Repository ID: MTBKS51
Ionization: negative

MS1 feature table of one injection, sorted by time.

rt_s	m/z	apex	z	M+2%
1046	160.841	1.1e1	-	-
1046	256.090	4.1e0	-	-
1046	805.622	2.8e1	-	-
1046	120.899	1.4e1	-	-
1046	125.927	1.2e1	-	-
1047	184.864	2.5e1	-	-
1047	182.986	1.2e1	-	-
1047	749.508	8.1e0	-	-
1047	705.523	7.1e0	-	-
1048	485.274	3.4e1	-	-
1048	235.817	1.7e1	-	-
1048	696.526	1.4e1	-	-
1048	737.588	1.2e1	-	-
1048	160.841	1.1e1	-	-
1049	197.855	1.6e1	-	-
1049	293.167	9.8e0	-	-
1049	265.154	9.1e0	-	-
1049	899.659	5.7e0	-	-
1049	819.534	3.6e1	-	-
1050	197.807	1.4e1	-	-
1050	263.167	2.4e1	-	-
1050	139.942	4.1e0	-	-
1051	714.180	1.7e1	-	-
1051	789.176	1.2e1	-	-
1051	368.967	8.1e0	-	-
1051	1120.802	7.1e0	-	-
1051	759.613	1.4e1	-	-
1052	118.899	3.3e1	-	-
1052	495.320	1.4e1	-	-
1052	137.890	1.3e1	-	-
1052	457.326	4.1e0	-	-
1052	120.897	2.1e1	-	-
1053	713.170	2.3e1	-	-
1053	220.824	2.2e1	-	-
1053	425.101	6.0e0	-	-
1053	806.596	2.0e1	-	-
1053	715.482	6.5e0	-	-
1054	691.531	3.4e1	-	-
1054	1030.629	7.5e0	-	-
1054	397.338	1.9e1	-	-
1054	902.653	1.0e1	-	-
1055	696.534	1.5e1	-	-
1055	1351.977	7.1e0	-	-
1055	887.677	1.6e1	-	-
1055	573.432	1.1e1	-	-
1056	198.831	2.1e1	-	-
1056	693.551	1.1e1	-	-
1056	821.503	7.1e0	-	-
1056	221.801	3.6e1	-	-
1056	312.728	2.7e1	-	-
1056	127.898	1.5e1	-	-
1057	805.640	2.3e1	-	-
1057	145.926	1.1e1	-	-
1057	741.488	9.1e0	-	-
1058	136.859	2.8e1	-	-
1058	263.161	2.0e1	-	-
1058	222.840	1.9e1	-	-
1058	182.986	1.4e1	-	-
1058	141.924	1.8e1	-	-
1059	926.223	1.4e1	-	-
1059	109.933	8.8e0	-	-
1059	932.662	6.1e0	-	-
1060	695.544	2.4e1	-	-
1061	296.787	1.2e1	-	-
1061	135.897	3.5e1	-	-
1061	467.318	2.0e1	-	-
1061	917.645	1.2e1	-	-
1062	805.588	2.4e1	-	-
1062	707.481	1.5e1	-	-
1062	339.199	2.4e1	-	-
1062	529.414	2.3e1	-	-
1062	724.588	1.5e1	-	-
1063	132.922	1.8e1	-	-
1063	219.867	1.2e1	-	-
1063	805.607	2.5e1	-	-
1063	214.839	1.7e1	-	-
1063	137.891	1.4e1	-	-
1063	814.413	6.3e0	-	-
1064	160.914	1.0e1	-	-
1065	759.612	1.4e1	-	-
1065	238.828	1.2e1	-	-
1065	711.491	9.1e0	-	-
1066	681.510	2.2e1	-	-
1067	695.531	3.0e1	-	-
1067	293.174	1.2e1	-	-
1067	218.828	1.2e1	-	-
1070	417.794	3.6e1	-	-
1073	114.932	1.4e1	-	-
1074	313.729	3.3e1	-	-
1074	159.860	2.3e1	-	-
1074	244.798	2.8e1	-	-
1075	181.834	2.5e1	-	-
1076	138.873	3.2e1	-	-
1076	289.788	2.9e1	-	-
1076	708.566	1.9e1	-	-
1076	862.509	1.8e1	-	-
1076	455.746	1.4e1	-	-
1076	102.911	1.3e1	-	-
1076	209.833	2.9e1	-	-
1076	632.607	2.2e1	-	-
